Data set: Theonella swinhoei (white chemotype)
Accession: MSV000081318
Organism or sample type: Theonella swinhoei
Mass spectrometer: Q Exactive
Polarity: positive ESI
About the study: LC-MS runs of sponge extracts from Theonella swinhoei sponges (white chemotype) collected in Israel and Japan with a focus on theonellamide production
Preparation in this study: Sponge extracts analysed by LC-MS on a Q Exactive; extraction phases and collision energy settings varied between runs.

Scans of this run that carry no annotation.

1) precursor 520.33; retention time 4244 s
(149.0448,199)
(150.0455,28)
(167.0554,142)
(177.1121,150)
(223.0631,97)
(225.0428,144)
(226.0426,38)
(239.0947,67)
(281.0506,113)
(282.0516,33)
(283.0272,48)
(299.0612,999)
(300.0619,308)
(301.0589,172)
(302.0591,28)
(344.9760,258)
(345.9759,82)
(346.9753,48)
(355.0713,25)
(359.0276,116)
(360.0277,40)
(415.0362,45)
(426.7971,44)

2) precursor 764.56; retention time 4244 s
(225.0426,66)
(227.1999,184)
(228.2040,45)
(232.1130,120)
(233.1744,999)
(234.1779,64)
(247.2053,270)
(251.1849,142)
(255.2314,189)
(283.2623,151)
(285.0089,135)
(286.0087,58)
(288.0032,46)
(291.2299,333)
(299.0621,300)
(300.0611,127)
(301.0596,175)
(309.2269,168)
(344.9742,94)
(355.0681,208)
(356.0689,160)
(357.0676,156)
(358.0678,63)
(359.0276,174)
(360.0280,139)
(361.0253,109)
(367.2679,176)
(393.2976,102)
(415.0388,50)
(425.3092,47)
(447.2903,47)
(495.2654,108)
(495.4383,46)
(534.9710,91)
(551.3304,58)
(679.4580,46)

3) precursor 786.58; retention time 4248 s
(167.0555,59)
(173.1179,55)
(175.1329,999)
(176.1363,92)
(215.1636,45)
(223.0636,72)
(225.0424,89)
(227.2003,80)
(233.1746,496)
(234.1779,64)
(251.1848,71)
(285.0093,134)
(291.2158,106)
(299.0612,225)
(309.2278,64)
(313.1974,43)
(331.2078,47)
(349.2562,45)
(355.0692,118)
(359.0282,159)
(360.0269,43)
(367.2678,67)
(389.2499,143)
(418.9931,47)
(447.2923,192)
(448.2977,65)
(505.3341,185)
(506.3368,56)
(563.3764,179)
(564.3805,74)
(621.4181,139)
(622.4223,74)
(679.4615,173)
(680.4631,85)
(737.5024,158)
(738.5045,83)

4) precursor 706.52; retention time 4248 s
(203.0922,81)
(215.1643,52)
(223.0629,62)
(227.2005,999)
(233.1738,754)
(233.2104,36)
(234.1786,58)
(251.1838,66)
(255.2319,158)
(283.2620,98)
(285.0105,85)
(291.2157,171)
(299.0613,158)
(303.0556,37)
(309.2271,65)
(355.0683,88)
(357.0678,78)
(359.0263,210)
(360.0291,47)
(362.1396,51)
(367.2673,157)
(418.9938,49)
(425.3114,64)
(431.0984,46)
(439.2000,42)
(447.2904,56)
(475.9913,44)
(495.2650,510)
(496.2688,153)
(539.2715,48)
(551.3279,380)
(552.3295,79)
(607.3927,61)
(614.1766,49)
(621.4158,52)
(679.4534,70)

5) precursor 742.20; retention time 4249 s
(221.0843,70)
(223.0636,35)
(225.0428,158)
(226.0436,28)
(227.0210,29)
(233.1747,105)
(239.0947,157)
(240.0950,34)
(266.9985,25)
(268.9777,45)
(281.0504,105)
(282.0512,34)
(283.0263,40)
(285.0091,282)
(286.0095,51)
(291.2166,25)
(299.0614,999)
(300.0617,288)
(301.0590,161)
(324.9862,33)
(341.0162,58)
(342.9945,35)
(344.9755,237)
(345.9753,81)
(346.9751,38)
(355.0698,269)
(356.0703,78)
(357.0681,21)
(359.0280,500)
(360.0282,179)
(361.0260,80)
(415.0368,81)
(416.0382,39)
(417.0338,33)
(418.9951,21)
(429.0886,24)

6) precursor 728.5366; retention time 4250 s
(157.1223,406)
(159.1380,107)
(167.0554,103)
(173.1172,62)
(175.1329,999)
(176.1364,105)
(223.0630,88)
(225.0424,130)
(233.1746,480)
(234.1778,63)
(239.0945,99)
(251.1851,67)
(285.0092,201)
(286.0086,65)
(291.2163,82)
(299.0614,293)
(300.0626,92)
(301.0586,71)
(309.2268,62)
(344.9755,98)
(355.0692,158)
(359.0280,189)
(360.0280,75)
(361.0242,64)
(367.2687,57)
(389.2517,97)
(415.0359,60)
(418.9944,204)
(419.9944,74)
(447.2924,118)
(505.3343,109)
(563.3760,85)
(621.4174,105)
(622.4219,55)
(679.4601,89)
(680.4604,58)

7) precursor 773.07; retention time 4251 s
(215.1630,47)
(223.0633,104)
(225.0423,136)
(233.1747,507)
(234.1781,45)
(239.0943,46)
(251.1846,89)
(268.9781,86)
(281.0496,37)
(283.0302,30)
(284.9797,34)
(285.0094,591)
(286.0094,87)
(291.2161,131)
(299.0292,37)
(299.0610,559)
(300.0607,87)
(309.2258,107)
(344.9745,26)
(349.2576,39)
(355.0271,43)
(355.0694,999)
(356.0703,291)
(358.9866,35)
(359.0278,574)
(360.0297,176)
(367.2674,111)
(383.2033,134)
(383.3142,28)
(425.3102,97)
(429.0879,46)
(447.2918,26)
(563.3754,31)
(621.4155,36)
(737.5010,27)
(771.4833,290)

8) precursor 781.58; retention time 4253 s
(215.1642,133)
(227.2007,154)
(231.1591,48)
(233.1745,999)
(234.1777,126)
(251.1855,152)
(255.2321,176)
(285.0081,31)
(291.2169,244)
(299.0592,36)
(309.2265,210)
(313.1984,40)
(331.2098,35)
(349.2567,111)
(350.2580,28)
(355.0704,44)
(367.2676,246)
(368.2732,30)
(389.2499,129)
(390.2490,30)
(393.2982,194)
(407.2980,43)
(413.2658,99)
(425.3119,171)
(426.3125,46)
(447.2904,152)
(483.3519,34)
(505.3350,168)
(537.4836,33)
(563.3763,132)
(621.4159,157)
(661.4573,38)
(679.4631,151)
(708.2626,27)
(737.4969,201)
(779.5100,47)

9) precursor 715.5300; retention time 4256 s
(215.1637,39)
(223.0629,25)
(225.0431,31)
(227.2004,999)
(228.2044,137)
(233.1745,467)
(234.1768,31)
(239.0947,30)
(251.1852,44)
(285.0089,23)
(291.2153,125)
(299.0608,109)
(300.0629,25)
(309.2262,89)
(344.9739,22)
(355.0693,111)
(356.0705,29)
(359.0260,96)
(367.2694,74)
(389.2478,30)
(418.9948,35)
(425.3091,37)
(447.2932,38)
(474.9980,30)
(505.3330,36)
(552.0562,22)
(563.3797,27)
(619.3868,22)
(621.4153,89)
(679.4577,44)

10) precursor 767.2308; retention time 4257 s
(159.1378,120)
(165.0911,24)
(171.1381,40)
(173.1169,55)
(174.0718,49)
(175.1329,999)
(176.1363,129)
(177.1119,42)
(185.0806,51)
(199.1688,93)
(203.0920,44)
(215.1641,37)
(227.2002,150)
(228.2032,35)
(233.1744,475)
(234.1775,48)
(247.2055,154)
(251.1850,42)
(255.2305,53)
(291.2169,76)
(291.2296,76)
(299.0609,57)
(309.2262,61)
(349.2573,21)
(359.0270,41)
(367.2680,52)
(495.2668,48)
(495.4392,22)
(505.3343,22)
(523.4718,49)
(621.4158,21)
(737.5001,39)
(765.5013,103)

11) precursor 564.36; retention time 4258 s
(157.1226,41)
(167.0545,31)
(172.0945,338)
(173.0780,30)
(175.0963,141)
(175.1326,136)
(177.1120,938)
(178.1154,109)
(219.2101,31)
(221.1380,112)
(223.0636,77)
(225.0429,47)
(233.1740,95)
(282.2782,84)
(299.0618,193)
(300.0617,48)
(310.3087,92)
(344.9763,48)
(359.0278,33)
(389.8055,149)
(403.7855,90)
(405.8203,115)
(407.8162,644)
(408.8181,37)
(413.2658,153)
(415.0394,25)
(418.8130,40)
(423.8314,162)
(425.8270,956)
(426.7903,28)
(443.8371,179)
(454.8305,25)
(463.8071,209)
(479.8225,122)
(481.8159,999)
(482.8165,95)

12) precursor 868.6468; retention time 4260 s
(133.0861,32)
(137.1067,32)
(149.0234,158)
(157.1222,498)
(158.1256,37)
(159.1380,89)
(167.0337,25)
(173.1172,39)
(175.1328,999)
(176.1364,107)
(193.1434,31)
(215.1644,39)
(227.2007,74)
(233.1746,390)
(234.1779,31)
(251.1852,77)
(255.2314,41)
(285.0081,30)
(291.2159,31)
(299.0615,68)
(309.2264,86)
(344.9753,24)
(367.2686,68)
(389.2531,29)
(425.3113,21)
(447.2921,68)
(505.3353,68)
(534.9587,21)
(563.3782,37)
(621.4172,37)
(679.4590,131)
(737.5012,70)
(750.6675,23)
(795.5406,74)
(853.5788,33)
(854.8574,24)

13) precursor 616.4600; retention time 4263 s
(173.1176,26)
(175.1328,999)
(176.1361,94)
(177.1123,87)
(227.1791,26)
(227.2003,383)
(228.2033,77)
(231.1590,27)
(233.1742,339)
(234.1781,28)
(251.1841,36)
(283.2614,36)
(285.0100,27)
(287.0066,96)
(291.2164,32)
(299.0607,47)
(300.0625,31)
(301.0575,33)
(313.2734,38)
(341.3026,26)
(355.0699,50)
(356.0692,26)
(357.0665,98)
(358.0670,80)
(359.0671,37)
(361.0259,28)
(381.7975,48)
(418.9941,42)
(425.7350,110)
(452.7233,29)
(453.7280,35)
(454.8289,28)
(480.7187,29)
(579.5343,48)
(580.5403,38)
(614.3438,380)

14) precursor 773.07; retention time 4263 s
(215.1644,102)
(223.0636,135)
(225.0430,162)
(231.1582,75)
(233.1744,999)
(234.1783,126)
(239.0941,94)
(251.1855,139)
(268.9774,78)
(283.0280,28)
(285.0092,473)
(286.0088,99)
(291.2156,206)
(299.0612,483)
(300.0613,86)
(309.2262,161)
(341.0164,57)
(344.9742,35)
(349.2581,100)
(355.0693,909)
(356.0701,224)
(357.0675,34)
(359.0277,615)
(360.0291,155)
(367.2696,178)
(383.2043,59)
(407.3003,79)
(415.0364,73)
(418.9935,69)
(425.3098,105)
(429.0872,33)
(447.2897,31)
(563.3760,30)
(679.4562,28)
(737.5010,34)
(771.4852,122)

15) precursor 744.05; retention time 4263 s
(221.0844,68)
(223.0631,79)
(225.0424,184)
(226.0427,56)
(227.0213,41)
(227.1996,45)
(233.1743,200)
(239.0945,186)
(240.0955,58)
(268.9775,93)
(281.0497,108)
(282.0509,39)
(285.0089,506)
(286.0097,150)
(287.0066,96)
(291.2146,52)
(299.0612,999)
(300.0617,494)
(301.0589,344)
(302.0583,54)
(341.0154,52)
(342.9970,39)
(344.9753,217)
(345.9750,123)
(346.9730,82)
(355.0694,564)
(356.0699,223)
(357.0677,121)
(359.0277,594)
(360.0281,359)
(361.0258,245)
(362.0251,59)
(367.2676,43)
(415.0363,62)
(416.0336,53)
(417.0318,44)

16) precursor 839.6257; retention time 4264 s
(116.0785,33)
(117.0913,999)
(118.0948,75)
(130.1591,21)
(133.0860,40)
(149.0232,54)
(157.1223,342)
(158.1260,20)
(159.1379,76)
(173.1174,24)
(175.1328,642)
(176.1364,74)
(215.1637,23)
(227.2008,90)
(233.1743,234)
(251.1849,25)
(291.2162,23)
(309.2266,48)
(331.2087,20)
(367.2723,29)
(389.2517,88)
(447.2923,99)
(505.3359,130)
(563.3766,136)
(564.3780,20)
(621.4199,136)
(679.4590,149)
(737.5064,100)
(738.5004,20)
(795.5446,120)
(796.5420,24)

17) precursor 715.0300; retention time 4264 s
(215.1642,22)
(225.0424,29)
(227.2003,999)
(228.2037,29)
(233.1744,275)
(234.1763,25)
(251.1851,49)
(283.2625,62)
(285.0088,55)
(291.2161,79)
(299.0609,72)
(309.2262,48)
(355.0688,69)
(356.0703,22)
(359.0270,61)
(367.2687,65)
(418.9934,52)
(425.3100,28)
(447.2935,27)
(679.4610,45)
(713.5141,59)

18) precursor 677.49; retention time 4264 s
(191.1067,45)
(193.1217,52)
(203.0927,160)
(209.1166,53)
(211.1324,42)
(215.1630,39)
(227.1995,58)
(232.1127,48)
(233.1749,505)
(234.1770,59)
(247.2051,869)
(248.2088,143)
(251.1849,63)
(255.2311,69)
(261.1339,41)
(273.2200,60)
(283.2625,53)
(289.2519,49)
(291.2329,999)
(292.2339,156)
(299.0620,42)
(301.0576,39)
(307.1042,35)
(309.2280,45)
(355.0709,54)
(367.2674,50)
(389.2466,38)
(408.9234,38)
(425.3110,58)
(447.2910,53)
(460.9521,43)
(477.2227,35)
(563.3726,58)
(621.4160,43)
(637.3792,35)
(675.4945,48)

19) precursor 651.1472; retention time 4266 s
(149.0234,57)
(149.0448,122)
(157.1222,457)
(159.1379,81)
(167.0553,226)
(171.1380,104)
(174.0716,45)
(175.0964,47)
(175.1328,999)
(176.1364,85)
(177.1122,195)
(223.0633,338)
(224.0643,47)
(225.0425,299)
(226.0424,50)
(227.0209,52)
(227.2000,149)
(233.1743,421)
(234.1780,53)
(239.0951,146)
(251.1857,55)
(263.0813,50)
(285.0085,215)
(291.2155,71)
(299.0613,258)
(300.0622,43)
(309.2254,53)
(309.2781,56)
(342.9957,50)
(344.9761,100)
(355.0683,161)
(359.0276,554)
(360.0279,171)
(361.0268,94)
(367.2674,53)
(460.9509,53)

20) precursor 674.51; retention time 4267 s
(215.1639,43)
(223.0638,27)
(225.0424,63)
(227.2004,999)
(228.2037,179)
(231.1582,26)
(233.1744,570)
(234.1781,74)
(251.1855,65)
(255.2317,45)
(283.2626,41)
(284.2942,47)
(285.0089,123)
(286.0097,59)
(287.0068,105)
(291.2148,159)
(299.0607,157)
(300.0612,74)
(301.0580,85)
(302.0604,28)
(309.2267,66)
(349.2575,27)
(355.0689,100)
(356.0700,115)
(357.0671,159)
(358.0686,105)
(359.0256,62)
(359.0641,37)
(360.0275,26)
(361.0269,80)
(362.0254,65)
(363.0231,45)
(367.2684,86)
(425.3109,28)
(447.2945,40)
(452.7199,24)

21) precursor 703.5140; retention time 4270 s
(149.0235,60)
(157.1223,409)
(159.1380,107)
(167.0555,80)
(175.1329,999)
(176.1361,103)
(223.0636,112)
(225.0425,97)
(227.2003,195)
(233.1745,387)
(234.1780,58)
(251.1852,64)
(285.0092,265)
(286.0100,113)
(287.0070,94)
(291.2152,78)
(299.0613,300)
(300.0620,126)
(301.0591,112)
(309.2261,59)
(312.3268,76)
(355.0696,259)
(356.0705,168)
(357.0673,160)
(359.0280,232)
(360.0281,123)
(361.0254,125)
(367.2676,60)
(389.2510,65)
(447.2913,67)
(495.2653,107)
(505.3353,86)
(563.3775,75)
(621.4138,69)
(679.4598,81)
(701.3912,209)

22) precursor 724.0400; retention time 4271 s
(199.1688,104)
(215.1635,94)
(223.0635,122)
(225.0430,70)
(227.2001,134)
(231.1588,37)
(232.1136,33)
(233.1745,999)
(234.1785,151)
(239.0944,38)
(247.2058,138)
(251.1854,153)
(255.2312,61)
(291.2170,186)
(299.0620,129)
(309.2267,199)
(313.1965,83)
(331.2077,69)
(349.2575,101)
(359.0283,75)
(367.2684,238)
(368.2703,37)
(389.2495,214)
(407.2991,70)
(425.3105,103)
(447.2914,269)
(495.2659,121)
(505.3354,234)
(551.3271,61)
(563.3765,224)
(621.4196,162)
(661.4473,34)
(679.4629,177)
(680.4664,37)
(721.4747,82)
(722.4747,68)

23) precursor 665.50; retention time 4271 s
(221.0841,35)
(225.0428,162)
(227.0218,26)
(227.2005,39)
(233.1742,136)
(239.0947,118)
(251.1851,20)
(268.9781,25)
(285.0092,180)
(291.2158,29)
(299.0613,120)
(309.2272,28)
(324.9863,51)
(341.0168,73)
(342.9966,63)
(355.0696,129)
(359.0280,999)
(360.0276,25)
(367.2675,34)
(418.9943,45)
(429.0903,26)
(439.2037,31)
(495.2655,122)
(496.2672,55)
(551.3292,33)
(663.4499,24)

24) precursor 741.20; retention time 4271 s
(221.0842,66)
(223.0631,29)
(225.0428,148)
(226.0432,25)
(227.0220,25)
(233.1745,73)
(239.0947,173)
(240.0952,29)
(268.9774,30)
(281.0504,114)
(282.0510,27)
(283.0276,39)
(285.0091,218)
(286.0097,27)
(299.0614,999)
(300.0617,235)
(301.0590,91)
(324.9860,25)
(341.0165,48)
(342.9950,40)
(344.9758,241)
(345.9763,63)
(346.9737,32)
(355.0695,210)
(356.0706,25)
(359.0280,513)
(360.0283,137)
(361.0258,68)
(415.0361,94)
(416.0368,30)
(738.5048,45)
(739.5085,36)

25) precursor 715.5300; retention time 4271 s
(215.1641,57)
(223.0629,35)
(225.0422,47)
(227.2003,999)
(228.2041,113)
(231.1586,46)
(233.1744,578)
(234.1783,92)
(251.1839,82)
(283.2623,46)
(285.0086,43)
(291.2160,146)
(299.0611,118)
(300.0616,45)
(309.2268,108)
(349.2571,49)
(355.0693,81)
(356.0697,36)
(359.0291,66)
(367.2682,93)
(389.2504,62)
(407.2985,20)
(418.9924,39)
(425.3116,69)
(447.2924,77)
(505.3348,76)
(540.6480,38)
(563.3749,64)
(621.4209,67)
(679.4596,57)

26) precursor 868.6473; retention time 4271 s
(130.1590,133)
(133.0864,30)
(137.1068,30)
(149.0233,113)
(157.1223,484)
(159.1382,112)
(175.1328,999)
(176.1362,135)
(215.1648,34)
(227.2011,31)
(233.1743,339)
(234.1779,31)
(251.1851,42)
(255.2331,27)
(285.0092,54)
(291.2156,53)
(299.0609,52)
(309.2271,50)
(349.2609,27)
(355.0694,25)
(359.0275,86)
(360.0281,25)
(367.2664,39)
(389.2474,46)
(447.2914,101)
(454.9748,25)
(505.3340,120)
(563.3767,122)
(621.4175,141)
(679.4588,127)
(722.3355,26)
(737.4999,119)
(751.4524,27)
(795.5397,136)
(853.5818,113)
(856.5862,37)

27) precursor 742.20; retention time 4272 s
(221.0841,62)
(223.0632,41)
(225.0427,141)
(226.0426,34)
(233.1747,90)
(239.0947,156)
(240.0954,29)
(266.9990,23)
(268.9774,46)
(281.0503,105)
(282.0518,28)
(283.0262,39)
(285.0089,269)
(286.0101,63)
(291.2160,27)
(299.0613,999)
(300.0618,286)
(301.0592,129)
(309.2271,21)
(324.9854,22)
(341.0161,51)
(342.9969,32)
(344.9754,227)
(345.9762,71)
(346.9727,50)
(355.0695,249)
(356.0691,69)
(359.0279,491)
(360.0284,156)
(361.0266,91)
(415.0358,82)
(416.0362,47)
(417.0336,22)

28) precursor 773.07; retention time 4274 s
(215.1638,63)
(223.0633,144)
(225.0422,185)
(231.1595,59)
(233.1746,999)
(234.1778,115)
(239.0944,145)
(251.1848,109)
(255.2314,40)
(264.0649,44)
(281.0507,66)
(285.0091,471)
(286.0090,78)
(291.2158,257)
(299.0611,591)
(300.0629,136)
(309.2271,141)
(341.0164,74)
(344.9768,70)
(349.2571,92)
(355.0694,919)
(356.0703,212)
(359.0278,697)
(360.0283,159)
(362.1372,37)
(367.2692,197)
(383.2035,40)
(418.9947,98)
(425.3102,130)
(429.0862,91)
(447.2903,37)
(483.3506,74)
(621.4156,97)
(679.4606,62)
(737.5022,42)
(771.4785,116)

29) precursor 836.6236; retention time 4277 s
(173.1173,59)
(175.1329,999)
(176.1364,76)
(223.0631,58)
(225.0425,117)
(233.1746,567)
(234.1781,79)
(239.0937,71)
(285.0088,200)
(286.0096,106)
(287.0065,90)
(291.2162,145)
(299.0613,227)
(300.0631,112)
(301.0585,102)
(309.2275,58)
(344.9755,89)
(349.2593,65)
(355.0693,207)
(356.0715,110)
(357.0681,107)
(359.0286,200)
(360.0282,96)
(361.0256,114)
(389.2509,90)
(418.9950,92)
(447.2925,112)
(505.3336,135)
(534.9704,67)
(563.3761,147)
(621.4180,168)
(679.4586,161)
(680.4672,76)
(737.5041,152)
(795.5450,185)
(796.5415,78)

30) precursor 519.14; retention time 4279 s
(149.0448,191)
(150.0446,21)
(167.0553,132)
(177.1120,64)
(221.0838,20)
(223.0633,79)
(225.0426,111)
(239.0947,67)
(281.0504,107)
(282.0511,24)
(283.0279,48)
(299.0612,999)
(300.0618,246)
(301.0589,120)
(344.9757,238)
(345.9761,66)
(346.9738,39)
(359.0278,94)
(360.0284,34)
(361.0240,21)
(415.0359,48)
